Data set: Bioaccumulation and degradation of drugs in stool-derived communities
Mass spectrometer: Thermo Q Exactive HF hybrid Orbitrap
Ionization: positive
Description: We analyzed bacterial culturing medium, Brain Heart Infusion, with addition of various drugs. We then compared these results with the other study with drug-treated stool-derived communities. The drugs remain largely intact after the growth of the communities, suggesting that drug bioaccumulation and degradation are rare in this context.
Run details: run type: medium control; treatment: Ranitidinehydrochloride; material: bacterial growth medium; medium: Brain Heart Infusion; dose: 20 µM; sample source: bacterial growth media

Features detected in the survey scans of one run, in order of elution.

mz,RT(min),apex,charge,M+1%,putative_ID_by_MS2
268.104,1.72,5.1e8,1,11,C10H14N5O4+
102.128,1.72,1.3e7,-,-,C6H16N+
250.105,1.72,1.1e7,1,7,
183.076,1.72,6.6e6,1,10,
95.061,1.72,6.0e6,-,-,
269.101,1.72,5.9e6,-,-,
223.144,1.74,5.5e6,1,13,C12H19N2O2+
95.061,1.74,1.7e7,1,7,
88.112,1.74,8.2e6,1,7,C5H14N+
381.163,1.74,5.0e6,-,-,
114.066,1.75,1.3e9,1,0,C4H8N3O+
227.125,1.75,3.1e8,1,8,C8H15N6O2+
115.063,1.75,1.4e7,-,-,
228.122,1.75,6.4e6,-,-,
115.070,1.76,5.8e7,1,2,
117.085,1.76,7.0e6,-,-,
102.128,1.76,1.5e7,1,9,C6H16N+
129.102,1.76,1.4e7,-,-,C6H13N2O+
99.092,1.76,6.2e6,-,-,C5H11N2+
172.119,1.76,5.5e6,-,-,
86.097,1.77,1.0e7,1,7,
84.081,1.78,1.1e7,-,-,C5H10N+
270.091,1.80,6.6e6,-,-,
160.054,1.80,3.0e7,-,-,C5H10N3OS+
113.164,1.80,1.6e7,-,-,
104.107,1.81,2.4e9,1,0,C5H14NO [M]+
105.111,1.81,1.3e8,1,3,
167.093,1.81,6.8e6,-,-,C7H11N4O+
418.248,1.81,1.9e7,1,18,
315.149,1.83,1.1e9,1,14,
78.786,1.83,1.3e7,-,-,
78.788,1.83,8.7e6,-,-,
104.110,1.83,3.7e7,1,10,
139.087,1.85,4.9e6,-,-,C7H11N2O+
409.245,1.85,5.7e6,1,27,C20H33N4O5+
140.082,1.86,8.4e6,1,7,
79.022,1.87,2.0e7,-,-,
211.119,1.87,7.1e6,1,9,C9H15N4O2+
194.165,1.87,1.8e7,1,13,C11H20N3+
102.128,1.88,8.9e6,-,-,C6H16N+
314.171,1.89,8.2e6,-,-,C14H24N3O5+
602.265,1.89,7.1e6,1,36,C29H40N5O7S+
340.187,1.89,6.1e6,1,17,
166.072,1.89,1.5e7,1,5,
124.087,1.89,1.3e7,-,-,C6H10N3+
277.118,1.89,1.2e7,1,17,
358.270,1.89,9.9e6,1,20,
105.111,1.89,6.2e6,-,-,
88.076,1.89,5.5e6,-,-,
154.072,1.90,1.4e7,1,5,C5H7N5O [M+H]+
79.022,1.91,2.1e7,-,-,
292.129,1.91,1.1e7,1,17,C14H18N3O4+
156.113,1.91,5.6e6,1,9,C7H14N3O+
229.118,1.92,8.8e7,1,11,C10H17N2O4+
457.230,1.92,1.7e7,1,22,C20H33N4O8+
273.160,1.92,5.2e6,1,19,C16H21N2O2+
279.170,1.92,2.0e7,1,16,
85.133,1.93,4.0e7,1,2,
174.113,1.93,8.1e6,1,8,C8H16NO3+
121.065,1.94,9.5e6,1,9,C8H9O+
316.129,1.94,1.8e7,-,-,
74.072,1.96,2.1e7,1,3,
376.223,1.96,1.4e7,1,22,
183.113,1.96,1.3e7,1,9,
209.129,1.96,1.0e7,1,12,C11H17N2O2+
74.072,1.97,3.5e7,1,2,
255.170,1.97,1.4e7,1,15,C13H23N2O3+
126.066,1.97,5.5e6,1,7,
194.165,1.98,1.5e7,1,12,C11H20N3+
344.255,1.99,1.5e7,1,19,
251.150,1.99,2.7e8,1,12,
130.098,1.99,2.7e8,1,0,C5H12N3O+
112.087,1.99,2.8e7,1,5,
131.101,1.99,1.4e7,-,-,
289.155,1.99,8.5e6,1,20,C16H21N2O3+
211.144,1.99,8.0e6,1,13,
496.277,2.00,4.9e7,1,25,C23H38N5O7+
70.066,2.00,2.7e7,1,5,
127.123,2.00,1.7e7,1,8,
387.170,2.00,5.6e6,1,14,
746.420,2.00,5.6e6,1,42,
84.081,2.01,7.2e6,1,7,C5H10N+
317.134,2.01,1.0e7,1,13,C13H21N2O7+
308.172,2.02,1.9e7,1,15,
245.186,2.03,1.5e8,1,13,C12H25N2O3+
112.051,2.03,4.7e7,1,4,
74.061,2.03,2.4e7,1,4,
342.239,2.03,1.0e7,1,18,diprotin A; C17H31N3O4 [M+H]+
180.150,2.03,6.8e6,1,12,C10H18N3+
356.229,2.03,5.7e6,1,16,
473.276,2.03,2.9e7,1,28,C25H37N4O5+
889.482,2.05,1.2e7,1,54,
265.155,2.05,7.3e6,1,16,
318.218,2.05,6.5e6,1,19,
285.135,2.06,2.3e7,1,16,
237.135,2.06,7.7e6,1,12,C11H17N4O2+
194.092,2.07,5.1e6,1,10,C9H12N3O2+
269.107,2.08,1.4e7,1,11,C11H17N4O2S+
308.172,2.08,1.3e7,1,14,
242.114,2.08,6.6e6,1,9,C10H16N3O4+
636.339,2.08,4.9e6,1,38,C34H46N5O7+
279.170,2.09,2.4e7,1,16,
261.090,2.09,1.5e7,1,10,C10H17N2O4S+
330.239,2.09,7.6e6,1,18,
318.181,2.10,5.3e6,1,18,
427.292,2.10,2.2e7,1,23,C21H39N4O5+
505.302,2.10,9.7e6,1,27,
137.046,2.10,8.5e6,1,5,
263.142,2.10,6.8e6,1,14,C11H23N2O3S+
132.102,2.11,9.4e6,-,-,C6H14NO2+
661.403,2.11,6.3e6,1,33,C32H53N8O7+
230.113,2.11,5.4e6,-,-,
235.119,2.12,1.7e9,1,12,
160.133,2.12,2.3e7,1,9,C8H18NO2+
236.116,2.12,2.1e7,-,-,
469.231,2.12,1.2e7,1,28,C22H29N8O4+
627.350,2.12,2.7e7,1,36,
237.135,2.12,2.4e7,1,13,
328.223,2.12,1.0e7,1,18,
79.022,2.13,1.3e7,-,-,
111.044,2.14,2.0e7,1,7,C6H7O2+
270.192,2.14,6.6e7,1,12,C12H24N5O2+
116.082,2.14,1.1e7,1,4,C4H10N3O+
60.056,2.15,1.6e7,-,-,
146.118,2.15,8.7e6,1,7,C7H16NO2+
229.097,2.16,5.0e6,1,16,
491.287,2.17,3.5e7,1,28,
231.113,2.17,1.3e7,1,16,
195.113,2.17,5.0e6,-,-,C10H15N2O2+
439.292,2.18,1.9e7,1,24,C22H39N4O5+
316.223,2.18,6.5e6,1,18,C15H30N3O4+
242.186,2.19,5.8e7,1,13,C12H24N3O2+
362.208,2.19,5.8e6,1,19,
300.138,2.19,5.5e6,1,18,
397.208,2.19,5.7e7,1,19,C18H29N4O6+
558.329,2.19,1.8e7,1,36,
284.125,2.19,1.7e7,2,33,
382.220,2.19,6.4e6,1,19,
627.372,2.19,5.9e6,1,41,
152.057,2.20,1.2e8,1,5,C5H6N5O+
304.177,2.20,3.0e7,1,16,
288.149,2.21,1.0e7,1,12,
231.170,2.21,1.1e8,1,12,C11H23N2O3+
530.298,2.21,3.9e7,1,29,C27H40N5O6+
265.155,2.21,1.4e7,1,13,Valylphenylalanine; C14H20N2O3 [M+H]+
300.155,2.22,1.0e7,1,13,C13H22N3O5+
212.103,2.23,2.2e7,1,10,C9H14N3O3+
256.177,2.23,2.1e7,1,12,C11H22N5O2+
301.130,2.23,9.5e6,1,15,
295.165,2.24,5.5e6,1,19,C15H23N2O4+
192.087,2.25,5.9e7,1,8,C7H14NO5+
217.097,2.25,7.6e6,1,14,
393.223,2.25,8.7e6,1,20,C17H33N2O8+
263.143,2.25,6.7e6,1,11,
254.161,2.26,1.2e9,1,12,
255.158,2.26,1.4e7,-,-,
63.540,2.26,1.3e7,-,-,
276.171,2.26,1.3e7,1,15,C15H22N3O2+
195.113,2.26,1.0e7,1,10,C10H15N2O2+
63.541,2.26,8.8e6,-,-,
279.137,2.26,5.7e6,1,10,C11H23N2O4S+
209.103,2.27,1.1e8,1,9,C9H13N4O2+
79.022,2.27,9.4e6,-,-,
328.223,2.27,2.0e7,1,16,
366.179,2.27,1.1e7,1,16,
461.243,2.27,5.2e6,1,20,
385.245,2.28,9.0e7,1,20,C18H33N4O5+
129.102,2.28,2.0e7,1,9,
103.054,2.28,1.9e7,1,14,
247.059,2.28,7.2e6,-,-,
166.086,2.28,1.4e9,1,10,C9H12NO2+
120.081,2.28,4.0e8,1,8,C8H10N+
205.097,2.28,2.4e8,1,11,
188.071,2.28,1.0e8,1,10,
423.201,2.28,4.5e7,1,20,
243.053,2.28,1.6e7,1,12,
461.156,2.28,1.2e7,1,15,
118.065,2.28,1.0e7,1,8,
131.049,2.28,8.6e6,-,-,C9H7O+
107.049,2.28,5.3e6,-,-,
281.009,2.29,1.6e7,1,11,
149.060,2.29,6.9e6,1,10,
167.083,2.29,5.4e6,-,-,
241.998,2.30,8.4e7,1,10,
445.033,2.30,8.5e6,-,-,
293.161,2.30,7.3e6,1,12,C14H21N4O3+
325.960,2.30,6.1e6,-,-,
86.097,2.30,8.8e7,-,-,
228.171,2.30,1.4e7,1,12,C11H22N3O2+
122.925,2.30,1.2e7,-,-,
292.117,2.30,9.3e6,1,9,
133.105,2.31,1.1e8,1,3,
208.014,2.32,5.2e7,1,6,
291.975,2.32,6.2e6,-,-,
132.102,2.32,1.8e9,1,7,
86.097,2.33,3.5e8,-,-,
263.139,2.33,9.2e6,1,13,
226.155,2.34,1.2e8,1,12,C11H20N3O2+
229.155,2.35,1.8e8,1,12,
320.172,2.35,1.2e7,1,12,C15H22N5O3+
267.111,2.36,1.2e7,1,11,
340.164,2.37,4.9e6,1,12,C14H27KN3O4+
86.097,2.37,3.2e8,1,6,
195.088,2.37,1.7e7,1,9,C8H11N4O2+
452.233,2.37,1.4e7,1,27,
212.103,2.37,7.6e6,-,-,C9H14N3O3+
207.142,2.37,6.5e6,-,-,
302.208,2.37,6.1e6,1,16,
132.075,2.37,6.0e6,-,-,
322.176,2.37,5.2e6,-,-,
322.055,2.38,1.5e7,-,-,C10H13KN5O5+
148.097,2.38,1.4e7,-,-,C6H14NO3+
69.070,2.38,1.2e7,-,-,
284.099,2.38,1.7e7,1,9,C10H14N5O5+
152.057,2.38,6.6e6,-,-,
343.234,2.38,5.4e6,-,-,
119.090,2.39,2.3e8,1,3,
156.042,2.39,4.0e7,1,6,
118.086,2.40,5.3e9,1,0,
273.121,2.40,3.2e7,1,11,
352.244,2.40,1.1e7,-,-,
235.165,2.40,4.0e8,1,11,
119.090,2.40,2.9e8,1,2,
345.225,2.40,2.3e7,-,-,
176.139,2.40,1.1e7,-,-,
117.728,2.40,8.0e6,-,-,
115.087,2.42,7.3e7,1,6,C5H11N2O+
228.146,2.42,2.1e7,1,10,
693.430,2.42,7.3e6,1,44,
288.192,2.42,3.5e7,1,13,
217.155,2.42,3.1e7,1,10,
562.291,2.42,1.3e7,1,27,C24H44N5O8S+
576.351,2.43,4.1e7,1,33,C28H46N7O6+
730.359,2.43,2.2e7,1,45,C35H52N7O8S+
838.446,2.44,1.4e7,1,44,
239.114,2.44,7.7e6,1,11,C10H15N4O3+
102.055,2.44,4.9e6,-,-,
150.058,2.44,5.5e8,1,6,Methionine; C5H11NO2S [M+H]+
133.032,2.44,9.6e7,1,5,C5H9O2S+
104.053,2.44,2.7e7,1,4,C4H10NS+
158.109,2.44,1.3e7,1,6,
385.245,2.44,6.7e6,1,17,C18H33N4O5+
213.123,2.44,6.1e6,-,-,C10H17N2O3+
279.134,2.44,5.7e6,1,17,tyrosyl-proline; C14H18N2O4 [M+H]+
237.123,2.45,1.5e7,1,11,C12H17N2O3+
215.121,2.45,6.6e6,1,12,
267.134,2.45,5.8e6,1,16,H-Thr-Phe-OH; C13H18N2O4 [M+H]+
619.291,2.45,5.3e6,1,34,C29H43N6O7S+
690.359,2.46,9.3e6,1,37,
332.218,2.46,7.7e6,1,19,
652.403,2.46,9.5e7,1,35,
138.055,2.46,3.3e7,1,6,C7H8NO2+
146.092,2.46,2.8e7,1,8,
758.409,2.46,1.7e7,1,46,C37H56N7O10+
144.102,2.47,4.0e7,1,7,C7H14NO2+
247.111,2.47,1.0e7,1,11,
281.150,2.47,5.7e6,1,15,
674.385,2.48,2.8e7,1,37,
223.108,2.48,7.3e6,1,12,
79.022,2.48,6.3e6,-,-,
330.060,2.48,4.9e6,-,-,
215.139,2.48,3.2e7,1,10,C10H19N2O3+
203.139,2.48,2.3e7,1,10,C9H19N2O3+
200.139,2.49,2.6e7,1,9,C9H18N3O2+
140.068,2.50,6.8e6,1,5,
72.081,2.50,1.4e7,-,-,
162.050,2.51,7.1e7,1,6,
90.977,2.51,6.0e7,1,1,
214.130,2.51,3.1e7,1,8,C8H16N5O2+
64.016,2.51,1.4e7,-,-,
226.045,2.51,7.6e6,1,10,
226.952,2.52,1.2e8,1,3,
158.964,2.52,3.1e7,1,2,
298.025,2.52,2.3e7,1,9,
362.927,2.52,1.6e7,1,5,
294.939,2.52,1.4e7,1,5,
230.038,2.52,1.0e7,1,6,
430.914,2.52,9.3e6,1,7,
182.081,2.52,9.0e6,1,11,C9H12NO3+
366.013,2.52,6.1e6,1,10,
118.086,2.52,2.2e8,1,0,
119.090,2.52,1.2e7,1,2,
72.081,2.53,4.1e7,1,4,
117.074,2.54,5.1e6,1,9,
158.093,2.54,1.1e7,1,8,C6H12N3O2+
258.156,2.54,6.1e6,1,13,C10H20N5O3+
70.066,2.54,6.1e6,-,-,
233.087,2.54,5.7e6,1,7,
309.989,2.54,5.5e6,1,6,
132.102,2.55,2.6e7,-,-,
160.035,2.55,2.3e7,1,5,
174.014,2.55,1.9e7,1,5,
64.016,2.55,1.2e7,-,-,
86.097,2.55,8.6e6,-,-,
211.105,2.55,7.3e6,1,8,
242.001,2.55,6.7e6,1,7,
104.071,2.56,1.6e8,1,5,C4H10NO2+
162.113,2.56,8.8e7,1,7,C7H16NO3+
189.124,2.56,3.6e7,1,7,
130.086,2.56,1.7e7,1,7,C6H12NO2+
233.150,2.56,7.6e6,1,8,
165.131,2.56,7.4e6,1,10,
477.196,2.56,5.3e6,1,22,
116.071,2.56,3.7e8,1,0,
87.045,2.56,3.0e7,1,5,
86.061,2.56,2.7e7,1,5,
117.074,2.56,1.9e7,1,8,
70.066,2.56,1.2e7,1,5,
455.214,2.56,1.2e7,1,24,C20H31N4O8+
508.252,2.56,7.3e6,1,27,C22H34N7O7+
604.298,2.57,5.0e6,1,30,
203.053,2.58,1.3e7,1,7,
241.116,2.58,9.9e6,1,10,
308.158,2.58,9.3e6,1,11,C13H23N3NaO4+
286.176,2.58,5.6e6,1,15,
288.107,2.58,5.3e6,-,-,
464.249,2.58,1.1e7,1,20,C20H35N5NaO6+
409.206,2.58,9.7e6,1,21,C17H30N4NaO6+
321.149,2.58,9.3e6,2,30,
387.224,2.58,6.9e6,1,19,
373.281,2.58,5.9e6,1,18,
132.102,2.59,2.6e7,-,-,
294.155,2.59,8.0e6,1,13,
266.125,2.59,8.0e6,1,12,
684.393,2.59,7.4e6,1,36,
186.124,2.60,2.1e7,1,9,C8H16N3O2+
441.235,2.60,1.3e7,1,23,C20H33N4O7+
442.266,2.60,1.3e7,1,22,C20H36N5O6+
259.093,2.60,1.2e7,1,10,
86.097,2.60,7.8e6,-,-,
79.022,2.60,7.2e6,-,-,
143.082,2.60,6.2e6,-,-,
668.362,2.60,5.7e6,1,39,
320.182,2.60,5.4e6,-,-,
585.325,2.60,5.1e6,1,29,
344.182,2.60,2.5e7,1,16,
706.323,2.60,1.1e7,1,34,C32H48N7O9S+
642.346,2.60,7.8e6,1,31,C28H48N7O10+
437.215,2.60,6.8e6,1,18,C19H29N6O6+
294.145,2.60,5.5e6,1,14,
449.207,2.61,6.2e6,1,25,
187.108,2.62,8.5e7,1,9,
175.108,2.62,7.5e7,1,8,Gly-Val; C7H14N2O3 [M+H]+
245.077,2.62,5.4e6,-,-,
261.145,2.62,9.8e7,1,12,C11H21N2O5+
230.150,2.62,1.6e7,1,10,C10H20N3O3+
86.097,2.62,8.1e6,-,-,
217.082,2.62,5.0e6,1,12,
752.923,2.63,9.5e6,2,88,
290.171,2.63,5.6e6,1,13,
219.134,2.64,5.0e7,1,11,C9H19N2O4+
279.138,2.64,4.9e6,-,-,
674.352,2.64,3.9e7,1,37,
90.055,2.64,3.6e7,-,-,
258.109,2.64,1.3e7,1,13,
244.141,2.64,1.2e7,1,8,C9H18N5O3+
332.182,2.64,1.0e7,1,12,
450.233,2.64,9.0e6,1,20,C19H33N5NaO6+
696.333,2.64,8.7e6,1,34,
260.161,2.65,5.9e7,1,12,
428.251,2.65,4.5e7,1,20,C19H34N5O6+
189.123,2.65,2.7e7,1,7,
79.022,2.65,7.6e6,1,3,
357.214,2.65,6.3e6,1,15,
276.156,2.65,4.9e6,-,-,
176.092,2.66,1.6e8,1,8,C7H13NO4 [M+H]+
205.118,2.66,2.1e7,1,8,
217.130,2.66,1.4e7,1,9,
414.235,2.66,1.3e7,1,20,C18H32N5O6+
426.753,2.66,7.7e6,2,43,
440.251,2.66,5.5e6,1,21,
239.103,2.66,5.2e6,1,10,
132.077,2.66,1.8e8,1,4,
628.313,2.66,1.7e7,1,33,
146.081,2.66,1.5e7,1,8,
267.109,2.66,5.9e6,1,12,
90.055,2.67,3.7e8,1,3,
232.129,2.67,1.0e7,1,10,
285.167,2.67,9.5e6,1,12,C11H21N6O3+
229.118,2.67,9.0e6,1,8,C10H17N2O4+
93.074,2.67,6.4e6,-,-,
344.182,2.68,4.7e7,1,15,C15H26N3O6+
286.151,2.68,1.1e7,1,13,
280.139,2.68,7.8e6,1,13,C11H22NO7+
575.283,2.68,4.9e6,1,35,
200.176,2.68,1.6e7,1,9,C10H22N3O+
303.166,2.68,1.2e7,1,13,
746.355,2.68,8.7e6,1,40,
246.145,2.69,5.0e7,1,12,
299.135,2.69,7.3e6,1,13,C12H19N4O5+
318.166,2.69,6.8e6,-,-,C13H24N3O6+
271.151,2.69,6.5e6,1,10,
269.161,2.70,8.1e7,1,12,
86.097,2.70,6.3e6,-,-,
317.182,2.70,5.2e6,1,17,
129.066,2.70,6.2e7,1,6,C5H9N2O2+
217.118,2.70,5.0e7,1,9,C9H17N2O4+
216.134,2.70,2.0e7,1,11,C9H18N3O3+
203.114,2.70,8.2e6,1,6,C7H15N4O3+
486.256,2.70,6.1e6,1,22,C21H36N5O8+
